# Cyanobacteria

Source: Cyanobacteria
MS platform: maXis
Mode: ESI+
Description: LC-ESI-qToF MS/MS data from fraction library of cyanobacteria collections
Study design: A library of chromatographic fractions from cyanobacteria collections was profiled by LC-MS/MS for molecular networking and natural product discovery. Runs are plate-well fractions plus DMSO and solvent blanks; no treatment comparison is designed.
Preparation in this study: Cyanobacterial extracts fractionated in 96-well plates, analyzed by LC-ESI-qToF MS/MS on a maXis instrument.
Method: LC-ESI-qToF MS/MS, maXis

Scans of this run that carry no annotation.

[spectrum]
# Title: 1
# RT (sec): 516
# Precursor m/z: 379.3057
377.2672 [650]
353.2047 [777]
336.2847 [729]
323.2594 [492]
313.2147 [555]
293.1096 [571]
268.9300 [587]
265.1297 [840]
226.9597 [635]
190.9046 [809]
167.0830 [603]
167.0367 [698]
151.0793 [999]
145.1023 [745]
133.1172 [571]
122.0922 [618]

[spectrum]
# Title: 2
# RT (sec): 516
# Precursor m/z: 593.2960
591.4594 [240]
591.3858 [231]
590.3878 [311]
589.4098 [245]
565.2634 [330]
562.2801 [226]
561.2869 [462]
534.2531 [471]
533.2529 [999]
505.2150 [391]
492.2512 [231]
477.2695 [222]
474.8647 [226]
473.2293 [264]
469.2974 [222]
461.2400 [259]
434.2377 [448]
432.2373 [222]
419.6573 [217]
341.1212 [278]
311.9204 [236]
271.1727 [240]
244.1252 [217]
225.1202 [273]
183.0945 [212]
173.0802 [255]
172.0934 [231]
161.0996 [212]

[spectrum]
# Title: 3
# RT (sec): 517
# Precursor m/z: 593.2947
566.2938 [230]
562.8478 [192]
562.2893 [485]
561.2824 [368]
560.2698 [251]
547.2596 [247]
546.2628 [192]
536.2711 [188]
534.2678 [882]
533.2519 [999]
521.2636 [188]
518.2590 [209]
505.2119 [209]
462.2229 [397]
461.2366 [376]
460.2167 [510]
448.2154 [276]
447.2186 [368]
431.1822 [259]
419.7554 [192]
415.6569 [284]
389.1420 [217]
384.1973 [201]
367.1284 [238]
327.1470 [184]
199.0715 [238]
184.9919 [284]
173.0760 [205]

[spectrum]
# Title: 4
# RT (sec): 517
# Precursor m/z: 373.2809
371.2607 [914]
371.2144 [999]
369.2011 [505]
367.2542 [493]
309.1490 [385]
305.9135 [457]
303.2608 [457]
265.2543 [433]
256.1532 [566]
247.1403 [601]
237.1172 [517]
176.1070 [505]
158.1864 [457]
147.1102 [542]
135.0014 [601]

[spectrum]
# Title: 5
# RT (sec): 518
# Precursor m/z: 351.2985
349.2694 [359]
349.1830 [999]
348.2654 [162]
335.2910 [180]
334.2740 [212]
333.2775 [607]
318.6672 [183]
315.2917 [172]
311.2885 [295]
303.2362 [158]
303.1774 [165]
302.1702 [158]
297.1286 [176]
293.2903 [341]
227.0375 [187]
199.1667 [273]
195.1776 [154]
195.0971 [165]
188.0783 [208]
181.1640 [219]
179.1187 [212]
164.1515 [162]
160.1288 [158]
142.9772 [165]
132.9863 [176]
125.1334 [165]
115.0759 [169]
111.1155 [183]

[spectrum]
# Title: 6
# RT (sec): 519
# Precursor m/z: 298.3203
296.2868 [161]
278.3480 [124]
257.2499 [368]
251.1998 [139]
242.8678 [118]
238.1566 [130]
233.2241 [127]
233.1877 [176]
229.2432 [176]
228.2303 [999]
223.2019 [114]
210.2264 [142]
207.1729 [148]
189.1602 [121]
170.1596 [127]
165.1649 [118]
158.1487 [136]
144.1371 [179]
135.1261 [130]
128.0590 [136]
115.0012 [161]
102.0889 [139]
97.1010 [124]

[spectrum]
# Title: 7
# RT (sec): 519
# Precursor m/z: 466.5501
463.7926 [567]
449.3266 [607]
448.1475 [556]
428.2179 [474]
420.3012 [453]
401.1952 [412]
399.2769 [494]
388.2708 [432]
386.2233 [412]
363.3412 [494]
348.2456 [422]
332.2145 [628]
325.2406 [474]
323.2148 [546]
322.1960 [546]
283.1714 [422]
283.0911 [412]
277.1180 [484]
270.3148 [649]
243.2834 [422]
242.2883 [999]
203.1763 [443]
202.9581 [443]
195.1109 [422]
160.1238 [567]
159.1184 [546]
119.0818 [453]
104.9500 [494]

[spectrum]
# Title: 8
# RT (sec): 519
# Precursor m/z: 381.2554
379.3419 [470]
379.2824 [999]
362.2878 [224]
361.3135 [433]
351.2257 [240]
347.1847 [219]
345.2950 [240]
337.2520 [256]
335.2364 [363]
331.0878 [267]
319.1148 [235]
295.2592 [224]
295.1874 [214]
263.2314 [278]
251.1941 [214]
250.1673 [240]
247.2355 [315]
245.2204 [208]
236.1468 [262]
234.1395 [251]
193.0959 [251]
184.1241 [214]
182.0997 [203]
171.1212 [278]
168.0435 [289]
162.1238 [214]
153.1674 [278]
138.9055 [310]

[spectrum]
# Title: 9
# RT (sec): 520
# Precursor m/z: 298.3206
296.3027 [100]
296.2308 [128]
278.8826 [100]
258.2427 [110]
251.2352 [153]
242.2543 [90]
235.2123 [196]
229.2343 [452]
228.2331 [999]
219.0661 [90]
183.1455 [151]
169.7914 [95]
166.1713 [105]
165.0371 [98]
163.1081 [93]
161.1298 [136]
153.1304 [128]
149.1318 [113]
145.1022 [118]
139.1190 [103]
137.0897 [100]
130.1233 [113]
116.1063 [113]
105.9838 [103]

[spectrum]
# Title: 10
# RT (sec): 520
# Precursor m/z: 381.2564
379.2325 [516]
368.2534 [461]
365.2436 [516]
364.2064 [516]
363.3071 [483]
361.3040 [527]
351.2332 [428]
338.3013 [395]
335.1044 [483]
331.2181 [439]
321.2828 [395]
320.2962 [516]
318.2448 [461]
301.1267 [472]
298.3094 [395]
249.1175 [516]
243.2058 [417]
243.1035 [428]
241.1965 [406]
227.0914 [417]
215.1704 [549]
215.0186 [560]
156.1436 [472]
153.0812 [483]
152.0860 [549]
133.1036 [999]
124.0254 [582]
105.0662 [428]

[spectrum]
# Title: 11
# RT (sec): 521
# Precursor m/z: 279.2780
277.2179 [101]
271.9304 [76]
265.1203 [76]
256.0579 [90]
254.0560 [101]
252.2398 [427]
251.2367 [999]
236.0538 [120]
233.2216 [105]
223.2074 [126]
208.2117 [105]
205.1865 [86]
205.1523 [88]
197.9645 [120]
181.9605 [95]
179.1084 [137]
177.0906 [114]
165.9024 [93]
163.1491 [82]
149.1345 [187]
135.1162 [130]
123.1189 [112]
121.1013 [101]
111.1189 [168]
110.1088 [105]
94.0748 [80]
93.0779 [97]
92.0653 [126]

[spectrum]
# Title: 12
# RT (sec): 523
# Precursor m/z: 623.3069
605.2775 [352]
560.2422 [315]
559.2382 [412]
553.3787 [188]
552.2675 [312]
551.2659 [332]
550.2504 [335]
549.3029 [188]
536.2480 [151]
534.2634 [270]
533.2502 [216]
531.2387 [664]
515.2527 [176]
505.2490 [161]
501.2215 [146]
493.2246 [250]
486.2329 [258]
486.2006 [154]
485.2346 [171]
477.2596 [188]
477.2281 [221]
449.2387 [201]
348.2559 [295]
347.2535 [999]
307.2621 [151]
301.2106 [203]
268.9600 [144]
251.2390 [156]

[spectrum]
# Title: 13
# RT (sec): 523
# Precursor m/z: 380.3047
378.2913 [472]
377.4352 [342]
350.2394 [301]
338.2504 [404]
337.3107 [657]
337.2404 [999]
335.7458 [287]
330.2350 [370]
303.2198 [260]
302.2236 [315]
301.2061 [267]
295.2016 [267]
289.1693 [260]
244.0170 [274]
243.2065 [342]
243.1414 [253]
240.2650 [308]
219.2022 [260]
217.0456 [260]
209.1324 [260]
204.0342 [356]
191.0865 [370]
187.1442 [267]
167.0680 [335]
163.9863 [294]
161.1303 [253]
155.0993 [308]
121.1075 [253]

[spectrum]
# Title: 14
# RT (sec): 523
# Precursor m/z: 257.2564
255.1199 [431]
237.2168 [999]
229.2166 [803]
217.1365 [441]
208.0750 [549]
207.1749 [441]
201.1792 [500]
199.1645 [431]
187.1711 [891]
173.1525 [871]
172.1408 [450]
171.1347 [480]
159.1378 [950]
154.0209 [607]
153.1284 [450]
152.1477 [519]
147.1224 [480]
145.1217 [597]
145.0954 [538]
139.1546 [431]
137.0994 [568]
135.1127 [421]
131.1084 [656]
121.1019 [519]
118.0942 [411]
117.0877 [969]
103.0749 [490]
101.0596 [431]

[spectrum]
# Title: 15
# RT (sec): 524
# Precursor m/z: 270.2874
268.1840 [704]
257.2533 [704]
253.1979 [655]
236.1995 [606]
224.2232 [819]
211.2003 [590]
197.1063 [786]
173.0948 [836]
160.1343 [573]
132.8972 [786]
121.1053 [999]

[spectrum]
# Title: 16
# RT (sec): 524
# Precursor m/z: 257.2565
255.2120 [331]
219.2132 [552]
204.1229 [383]
191.1800 [302]
188.1735 [598]
187.1705 [552]
186.1196 [325]
181.1565 [412]
173.1530 [482]
163.1475 [505]
160.1444 [360]
159.1418 [604]
145.1300 [360]
139.1105 [366]
137.1343 [290]
135.1148 [430]
131.1075 [459]
126.1417 [285]
121.1250 [302]
112.1268 [360]
109.1042 [331]
107.0869 [360]
105.0828 [354]
103.0738 [999]
101.0616 [766]
98.8994 [296]
97.1008 [552]
95.0872 [285]

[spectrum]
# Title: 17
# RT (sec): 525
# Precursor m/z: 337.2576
335.2886 [634]
335.2561 [641]
335.2171 [527]
335.1754 [459]
331.2175 [614]
313.2032 [999]
298.3198 [540]
297.3145 [527]
295.9543 [385]
295.1931 [715]
294.7304 [378]
294.3056 [310]
285.2159 [344]
279.2290 [337]
257.2499 [317]
251.2421 [337]
241.2589 [493]
209.2359 [344]
207.1348 [371]
191.9840 [310]
167.1811 [378]
153.1703 [324]
149.0253 [331]
141.0950 [385]
125.1318 [317]
113.1360 [358]
111.1167 [864]
102.0882 [324]

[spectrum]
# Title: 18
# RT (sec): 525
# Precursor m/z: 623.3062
621.2601 [409]
606.2820 [274]
605.2819 [550]
577.2409 [341]
560.2407 [350]
559.2380 [440]
552.2582 [231]
551.2665 [925]
550.2552 [636]
549.2548 [421]
533.2519 [363]
532.2374 [464]
531.2411 [790]
523.2379 [289]
521.2390 [283]
516.2405 [396]
515.2451 [559]
503.2421 [261]
486.2102 [283]
485.2383 [261]
479.2628 [430]
477.2633 [280]
476.2237 [231]
461.2150 [237]
460.2185 [326]
349.2436 [501]
347.2533 [999]
301.2104 [363]

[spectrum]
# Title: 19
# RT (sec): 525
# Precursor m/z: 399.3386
383.3232 [132]
382.3228 [309]
381.3175 [466]
373.2917 [83]
369.1979 [96]
341.2792 [157]
314.2655 [123]
300.2756 [105]
299.2709 [583]
285.2315 [89]
269.1743 [83]
267.2542 [86]
215.1502 [149]
213.1279 [191]
205.0271 [89]
203.1258 [95]
201.1352 [101]
200.0695 [111]
191.1062 [999]
189.0623 [81]
176.1152 [114]
175.1119 [308]
174.1000 [133]
173.0958 [934]
172.9848 [93]
169.0073 [92]
159.1163 [86]
145.1021 [135]

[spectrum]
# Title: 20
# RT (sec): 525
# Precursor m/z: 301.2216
281.2806 [82]
276.2594 [208]
275.2607 [252]
267.2530 [93]
265.1821 [85]
262.9095 [79]
259.2573 [147]
259.0208 [90]
258.2513 [999]
257.2480 [369]
253.2244 [88]
240.2386 [459]
239.2371 [193]
233.2126 [77]
225.2204 [102]
217.1896 [80]
209.2388 [85]
208.1926 [90]
207.1763 [105]
206.2024 [90]
199.1841 [88]
157.9491 [79]
125.0982 [103]
109.1034 [80]
106.0783 [84]
99.0854 [80]
96.0865 [77]
95.0894 [120]

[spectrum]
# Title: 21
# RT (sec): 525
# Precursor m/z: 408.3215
406.3492 [490]
406.2569 [518]
375.2582 [999]
371.1807 [471]
369.2247 [471]
350.3287 [433]
339.1444 [575]
331.2046 [452]
306.0845 [452]
303.2614 [452]
299.1974 [424]
271.2027 [405]
246.0639 [462]
196.1271 [462]
191.1133 [452]
190.0730 [415]
187.1306 [490]
177.1691 [405]
176.0228 [424]
175.1515 [603]
173.0922 [462]
156.1465 [612]
147.1142 [594]
146.0892 [509]
137.1297 [518]
123.1234 [641]
121.0944 [405]
113.9798 [424]

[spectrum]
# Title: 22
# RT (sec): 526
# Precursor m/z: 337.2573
319.2361 [489]
313.2008 [393]
303.7324 [310]
303.2359 [627]
298.3241 [296]
297.3172 [503]
295.1900 [558]
294.2438 [358]
293.2088 [310]
286.2401 [344]
285.2288 [999]
278.2655 [310]
257.2416 [558]
235.1853 [338]
228.2445 [310]
209.2300 [358]
209.1954 [296]
195.2086 [310]
175.1422 [303]
171.1684 [620]
171.1163 [296]
161.1351 [338]
157.1512 [317]
134.9761 [331]
130.1320 [427]
125.1425 [414]
111.1136 [338]
91.0564 [379]

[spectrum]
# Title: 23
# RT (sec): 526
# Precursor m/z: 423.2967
421.3148 [999]
420.2978 [202]
408.3001 [155]
403.3466 [178]
386.2514 [151]
381.3213 [155]
357.2133 [155]
355.2833 [151]
331.2165 [215]
314.2014 [219]
313.2018 [178]
295.2495 [202]
295.1955 [734]
285.7287 [162]
279.2221 [151]
268.0599 [162]
260.2355 [182]
230.0545 [205]
188.1005 [199]
180.1002 [175]
167.9922 [165]
166.0485 [185]
165.1601 [168]
147.1200 [175]
145.1072 [165]
117.0759 [178]
107.0475 [158]
97.1012 [158]

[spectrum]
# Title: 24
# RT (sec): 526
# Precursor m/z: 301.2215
299.3085 [79]
283.2701 [62]
276.2660 [155]
275.2604 [76]
260.2650 [95]
259.2566 [160]
258.2512 [999]
257.2474 [284]
257.0584 [57]
253.2122 [64]
247.1812 [60]
240.2386 [220]
239.2331 [73]
237.2177 [84]
235.9150 [56]
225.2221 [99]
220.2155 [58]
219.2139 [170]
197.0865 [51]
174.1641 [51]
163.1478 [57]
159.1402 [84]
145.1312 [56]
140.1489 [60]
139.1474 [55]
139.1122 [53]
137.1310 [52]
95.0828 [61]

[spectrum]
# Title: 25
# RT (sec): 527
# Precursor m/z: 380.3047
378.3008 [642]
374.8340 [494]
332.2276 [915]
331.2201 [757]
323.2487 [810]
321.2475 [652]
319.2431 [484]
313.2095 [747]
309.9420 [589]
306.2859 [515]
301.2065 [663]
296.2012 [473]
295.1924 [999]
277.1741 [831]
256.0067 [536]
249.2622 [568]
232.0956 [484]
189.1632 [515]
173.1599 [473]
166.0920 [494]
163.0651 [515]
161.1578 [568]
161.1337 [473]
147.1150 [663]
144.1021 [852]
118.0956 [547]
109.0990 [568]
107.0866 [473]

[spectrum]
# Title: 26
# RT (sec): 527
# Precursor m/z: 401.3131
399.3303 [283]
399.2074 [80]
341.2813 [80]
323.2543 [85]
313.2783 [88]
300.2706 [178]
299.2695 [999]
289.1147 [59]
284.0764 [69]
268.0825 [56]
267.2411 [188]
239.2496 [198]
223.2230 [59]
221.0496 [59]
211.2143 [56]
196.9591 [58]
192.1160 [75]
178.9971 [66]
175.1170 [107]
173.0945 [86]
162.9610 [59]
144.9967 [67]
141.1255 [60]
131.9606 [62]
123.9635 [72]
117.0715 [60]
115.0526 [69]
103.9660 [59]

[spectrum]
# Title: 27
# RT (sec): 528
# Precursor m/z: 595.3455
593.4037 [870]
593.3322 [666]
592.3906 [696]
567.3155 [795]
566.2841 [394]
553.4461 [469]
552.4432 [416]
538.2656 [431]
537.2835 [976]
500.3021 [409]
486.2863 [530]
461.2365 [409]
436.2298 [378]
435.2113 [409]
409.2370 [409]
331.2197 [500]
313.2136 [674]
311.1937 [378]
306.2023 [416]
301.2136 [999]
299.1900 [560]
293.2057 [439]
282.2920 [371]
271.9760 [401]
250.0889 [394]
240.0765 [394]
233.2366 [386]
218.1398 [401]

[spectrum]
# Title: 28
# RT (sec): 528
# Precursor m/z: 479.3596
477.7784 [340]
477.3248 [999]
444.3573 [312]
442.2880 [368]
441.1758 [278]
427.3091 [451]
415.2839 [284]
414.2628 [284]
409.2853 [340]
407.2794 [298]
405.3385 [409]
371.2249 [576]
357.2598 [396]
356.2887 [284]
331.2149 [291]
327.3018 [312]
297.1500 [278]
295.2219 [298]
261.1656 [389]
258.2877 [284]
253.1373 [375]
236.1318 [312]
232.2077 [361]
212.0652 [333]
165.0859 [347]
151.0721 [305]
138.0114 [333]
137.0363 [271]

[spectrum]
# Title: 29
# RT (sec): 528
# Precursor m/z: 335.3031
333.3241 [715]
333.2838 [401]
333.2450 [583]
333.1609 [678]
331.2168 [758]
315.1934 [292]
314.2475 [379]
314.2193 [343]
313.2055 [394]
295.1998 [999]
294.8052 [306]
294.7266 [292]
294.2282 [394]
288.2394 [299]
277.1052 [328]
267.1129 [292]
265.1417 [299]
261.2281 [284]
257.2485 [394]
236.2084 [284]
236.1625 [292]
219.1224 [401]
207.9141 [292]
197.9756 [284]
163.1109 [408]
123.0438 [314]
114.1263 [314]
109.1054 [306]

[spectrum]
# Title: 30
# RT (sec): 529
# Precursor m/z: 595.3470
592.3526 [658]
579.2635 [582]
568.3295 [645]
567.3245 [658]
566.2941 [734]
538.2882 [658]
537.3052 [670]
510.2926 [569]
509.3313 [658]
501.3235 [999]
494.3441 [658]
489.0284 [632]
481.2725 [569]
479.2785 [708]
463.3179 [645]
408.2156 [557]
394.2766 [557]
382.1764 [582]
343.1897 [557]
329.2773 [658]
281.1301 [721]
258.1440 [708]
248.0514 [569]
225.2548 [696]
223.1148 [658]
207.1374 [582]
164.1212 [569]
147.1200 [734]

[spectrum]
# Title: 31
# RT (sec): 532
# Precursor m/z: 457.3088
455.3695 [323]
455.2807 [999]
454.3173 [438]
454.2684 [345]
441.3581 [302]
440.4317 [323]
415.2671 [331]
413.2749 [302]
398.2677 [331]
395.2165 [302]
388.2590 [302]
369.1165 [352]
353.2276 [316]
339.2130 [309]
317.6558 [323]
287.1658 [360]
282.1880 [331]
257.2812 [381]
242.1211 [367]
205.0464 [496]
193.0793 [345]
188.0291 [338]
183.0324 [345]
179.1453 [453]
175.0234 [316]
148.0792 [360]
147.9219 [367]
137.1269 [309]

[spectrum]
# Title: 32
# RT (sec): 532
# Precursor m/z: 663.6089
661.3733 [45]
660.4356 [50]
515.9246 [40]
504.4113 [62]
498.4075 [47]
434.3033 [43]
370.2756 [43]
352.2881 [343]
351.2852 [567]
349.2702 [90]
348.2894 [42]
340.2800 [45]
337.2972 [82]
336.2941 [323]
335.3648 [108]
335.2915 [999]
332.2845 [42]
331.7758 [42]
325.2566 [53]
320.2693 [62]
293.2884 [49]
291.2289 [41]
275.2268 [43]
248.1293 [40]
194.1534 [41]
176.1358 [44]
153.0295 [42]
143.0747 [43]

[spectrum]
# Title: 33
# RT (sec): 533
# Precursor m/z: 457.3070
455.3616 [461]
455.2805 [999]
442.3049 [316]
441.3849 [310]
437.2319 [291]
426.2407 [265]
421.3466 [278]
413.2649 [480]
391.2761 [329]
389.2422 [278]
381.3095 [310]
378.1887 [272]
373.3066 [272]
373.2567 [278]
341.2685 [335]
336.1609 [322]
285.7050 [284]
261.2184 [278]
221.0881 [291]
220.1071 [411]
214.0719 [291]
193.0769 [291]
192.0279 [278]
180.1588 [335]
147.0572 [379]
145.0904 [291]
136.1087 [272]
99.0259 [367]

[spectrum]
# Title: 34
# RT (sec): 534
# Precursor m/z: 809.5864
744.4755 [79]
741.4659 [88]
645.7718 [81]
569.1855 [88]
529.3190 [79]
512.9203 [90]
497.3519 [108]
488.3186 [104]
464.5262 [95]
457.3294 [90]
425.2671 [83]
424.2813 [192]
423.2830 [999]
410.3124 [81]
410.2733 [88]
407.2698 [94]
405.2786 [113]
405.2245 [94]
393.1554 [88]
391.3036 [81]
375.2926 [85]
343.1638 [86]
333.2275 [81]
317.7556 [90]
229.0446 [83]
211.0728 [94]
179.1056 [88]
154.0454 [79]

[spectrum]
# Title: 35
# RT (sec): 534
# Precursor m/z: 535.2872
533.2969 [233]
533.2490 [357]
517.3946 [219]
514.4394 [186]
507.2755 [806]
506.2414 [273]
489.3578 [197]
475.3417 [179]
464.2830 [175]
461.2813 [208]
448.2211 [292]
447.2153 [624]
435.2519 [999]
434.2382 [394]
433.2142 [248]
432.2414 [197]
398.2393 [186]
357.2805 [222]
347.3109 [171]
293.2766 [197]
282.3252 [193]
275.2039 [175]
205.9992 [182]
199.1135 [179]
183.1833 [171]
157.1222 [179]
137.0594 [215]
130.1613 [175]

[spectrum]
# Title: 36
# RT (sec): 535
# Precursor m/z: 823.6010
821.5434 [89]
779.4647 [71]
552.5025 [65]
541.1422 [71]
537.8660 [81]
510.3432 [70]
499.2996 [68]
497.3780 [92]
497.3248 [81]
492.3374 [83]
487.1643 [68]
481.3461 [77]
475.2766 [70]
469.2672 [67]
454.1353 [84]
426.2771 [65]
425.2911 [102]
425.2571 [68]
424.2858 [235]
423.2798 [999]
336.2628 [65]
334.3794 [72]
311.1443 [71]
271.1661 [71]
269.1192 [70]
260.1357 [65]
243.0291 [70]
141.1042 [90]

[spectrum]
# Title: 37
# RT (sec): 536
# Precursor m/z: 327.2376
325.3297 [999]
324.3268 [450]
309.1894 [97]
306.2440 [97]
296.3030 [104]
291.2766 [110]
284.2948 [195]
283.2667 [108]
267.2495 [207]
266.3069 [97]
266.2529 [137]
265.2561 [350]
248.2424 [118]
247.2473 [143]
210.2224 [97]
199.1079 [97]
198.1952 [128]
171.1344 [97]
167.1422 [97]
163.1514 [99]
154.1268 [112]
138.1376 [104]
125.0966 [97]
119.0862 [114]
118.0464 [95]
111.0862 [133]
101.0554 [110]
61.9747 [102]

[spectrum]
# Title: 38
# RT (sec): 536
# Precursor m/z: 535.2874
533.4233 [299]
533.3435 [393]
533.2357 [295]
518.2630 [213]
516.2144 [213]
508.2783 [422]
507.2712 [999]
506.2244 [524]
496.3206 [221]
495.3237 [225]
478.2219 [217]
463.2808 [516]
462.2316 [217]
461.2331 [442]
447.2152 [418]
436.2538 [299]
435.2546 [549]
434.2562 [360]
433.2268 [266]
433.1884 [238]
420.2359 [409]
419.1767 [213]
365.1982 [217]
360.9224 [229]
207.1057 [209]
183.0703 [283]
117.0715 [274]
109.0783 [315]

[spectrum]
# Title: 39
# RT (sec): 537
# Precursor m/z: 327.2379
325.4049 [436]
325.3299 [402]
325.2399 [390]
324.3271 [746]
285.2854 [425]
284.2843 [999]
284.2718 [953]
283.2717 [701]
267.2533 [390]
266.2526 [781]
265.2523 [804]
253.2012 [494]
241.2498 [528]
223.1343 [505]
213.1942 [436]
206.1940 [448]
186.2174 [425]
181.1593 [758]
171.1374 [609]
166.1693 [413]
149.1323 [459]
140.1209 [563]
122.0948 [425]
121.1054 [448]
119.0323 [436]
115.0934 [482]
93.0723 [517]
67.0309 [436]

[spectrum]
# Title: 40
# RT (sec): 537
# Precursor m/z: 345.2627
343.1350 [222]
343.0613 [216]
340.2324 [573]
339.2212 [999]
337.2129 [228]
330.0834 [216]
329.1371 [239]
321.2129 [251]
309.2707 [222]
308.2884 [257]
299.1873 [245]
284.3084 [257]
239.2639 [239]
231.2150 [216]
205.1925 [234]
201.0445 [245]
187.1171 [222]
177.1227 [222]
175.8488 [251]
173.0190 [257]
171.0359 [356]
161.1304 [234]
157.1202 [275]
147.0889 [216]
122.0979 [280]
117.0739 [257]
105.0706 [321]
104.0677 [251]

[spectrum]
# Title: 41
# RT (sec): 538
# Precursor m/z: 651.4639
649.4458 [514]
649.3966 [478]
562.2524 [400]
561.2491 [514]
549.3405 [692]
516.4108 [392]
447.1683 [378]
423.2386 [371]
369.1697 [485]
363.2590 [564]
349.1719 [478]
343.1443 [400]
327.2225 [999]
325.1968 [371]
323.1454 [778]
301.2106 [385]
299.1804 [385]
296.1556 [428]
295.1526 [378]
263.1549 [428]
239.1286 [407]
235.1307 [392]
221.1181 [378]
211.0578 [714]
209.1239 [378]
207.1005 [542]
167.0784 [428]
107.0827 [407]

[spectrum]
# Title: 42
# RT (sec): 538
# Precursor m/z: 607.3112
605.4564 [66]
605.4159 [67]
605.3663 [60]
604.4694 [59]
593.4077 [51]
588.3687 [54]
579.3055 [54]
535.2669 [99]
534.2504 [102]
533.2561 [160]
530.3275 [62]
487.3840 [60]
449.2573 [52]
341.2912 [53]
340.2212 [70]
339.2165 [57]
328.2298 [274]
327.2274 [999]
325.2865 [49]
323.1552 [49]
322.2114 [74]
321.2029 [51]
303.1368 [50]
284.1910 [51]
274.1892 [54]
196.8914 [50]
173.0792 [59]
150.1252 [49]

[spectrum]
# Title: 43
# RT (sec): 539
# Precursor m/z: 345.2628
343.2913 [414]
343.2220 [656]
343.1553 [337]
343.1310 [286]
340.2269 [999]
339.2188 [611]
335.2612 [312]
328.2930 [299]
327.3097 [324]
321.2176 [579]
307.3145 [306]
306.2495 [286]
305.2445 [439]
289.1931 [299]
283.2073 [293]
280.1208 [286]
269.2590 [318]
267.1360 [286]
257.7163 [274]
245.2274 [318]
245.0623 [274]
240.1171 [331]
183.1246 [312]
165.0193 [344]
163.0273 [414]
157.0603 [274]
149.1357 [293]
109.0993 [566]

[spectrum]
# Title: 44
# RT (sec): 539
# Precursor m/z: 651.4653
649.3960 [652]
649.3319 [683]
648.5178 [631]
648.4146 [631]
551.3718 [620]
549.3455 [547]
531.3240 [620]
476.3542 [568]
476.2195 [568]
438.2649 [641]
435.2589 [536]
424.2354 [736]
423.2689 [788]
395.2202 [620]
351.2380 [536]
349.2685 [831]
345.2018 [526]
337.1581 [547]
335.1374 [862]
327.2224 [620]
322.1391 [599]
319.2367 [746]
297.0987 [662]
295.1713 [536]
231.1423 [536]
211.1512 [568]
167.1015 [526]
139.0367 [999]

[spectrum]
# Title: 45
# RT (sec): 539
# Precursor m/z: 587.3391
585.3997 [574]
585.3294 [769]
552.3486 [724]
518.2879 [540]
518.1506 [551]
479.3549 [597]
460.3260 [540]
432.3138 [884]
420.1069 [586]
339.2288 [586]
322.2080 [540]
305.2881 [632]
297.1673 [540]
273.1656 [758]
263.1451 [999]
248.1740 [528]
232.0942 [999]
199.1140 [632]
193.0054 [873]
188.0604 [792]
184.0546 [620]
167.0655 [540]
164.1087 [609]
138.0878 [586]
137.0621 [597]
135.0435 [609]
117.0674 [563]
97.0660 [528]

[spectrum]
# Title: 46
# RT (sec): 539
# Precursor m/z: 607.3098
605.4847 [56]
604.3750 [87]
603.4711 [60]
589.4162 [52]
586.4688 [56]
535.2676 [56]
533.2442 [63]
470.3379 [65]
375.1469 [51]
340.2355 [55]
339.1885 [52]
334.2566 [50]
328.2324 [210]
327.2276 [999]
322.2166 [67]
317.2599 [51]
301.1829 [50]
284.2950 [61]
263.1613 [50]
253.1062 [51]
241.2714 [51]
235.1429 [73]
228.1307 [52]
226.9573 [56]
195.0643 [59]
192.0061 [55]
191.1030 [53]
189.1390 [53]

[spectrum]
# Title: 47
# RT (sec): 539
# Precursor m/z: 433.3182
431.7960 [416]
431.3236 [897]
431.2823 [694]
431.1753 [490]
430.8003 [472]
430.3008 [638]
402.3250 [416]
401.3069 [425]
382.2898 [481]
377.1494 [453]
370.2807 [472]
369.3128 [398]
367.2931 [398]
353.2954 [398]
349.2765 [999]
342.1996 [435]
320.8739 [416]
312.2973 [388]
308.2219 [435]
294.0854 [416]
282.3528 [388]
269.1362 [416]
239.1716 [546]
171.0827 [444]
158.9631 [388]
153.0497 [472]
129.0722 [388]
120.0524 [500]

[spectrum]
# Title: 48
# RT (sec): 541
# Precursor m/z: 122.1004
122.0970 [999]
120.0797 [67]
118.9647 [52]
113.9604 [75]
108.0820 [88]
107.0717 [197]
106.0676 [193]
94.0611 [57]
85.9511 [67]

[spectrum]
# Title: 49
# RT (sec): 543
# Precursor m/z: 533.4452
531.4371 [416]
531.3865 [763]
531.3494 [999]
531.3179 [701]
531.2784 [354]
515.4097 [354]
512.3793 [348]
505.2845 [317]
496.3276 [360]
476.3225 [317]
467.0031 [366]
450.3530 [447]
448.3633 [323]
417.3457 [707]
391.3349 [354]
364.1800 [304]
361.2803 [304]
360.3217 [534]
359.3123 [602]
348.2273 [465]
251.1704 [323]
250.1611 [403]
237.1324 [298]
226.9495 [490]
186.1056 [391]
178.0898 [354]
131.1323 [379]
125.1290 [298]

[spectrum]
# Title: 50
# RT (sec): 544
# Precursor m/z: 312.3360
310.2957 [826]
271.2626 [749]
268.2616 [730]
268.0661 [711]
251.1974 [749]
243.2618 [902]
242.2544 [922]
202.1229 [691]
164.0547 [884]
130.1273 [999]
116.1112 [788]

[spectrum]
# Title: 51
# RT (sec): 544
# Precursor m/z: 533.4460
531.3713 [999]
531.3203 [328]
530.8253 [280]
530.4954 [322]
515.4304 [470]
501.7400 [359]
447.3507 [412]
419.3641 [259]
418.3470 [423]
417.3411 [349]
381.2923 [338]
375.2905 [375]
374.3109 [259]
369.1703 [280]
362.2917 [269]
360.3282 [544]
359.3152 [439]
329.2191 [291]
319.2396 [285]
297.2830 [269]
288.2289 [523]
250.2114 [264]
250.1607 [407]
207.1428 [269]
194.9360 [264]
184.0567 [285]
162.0909 [269]
135.0068 [317]
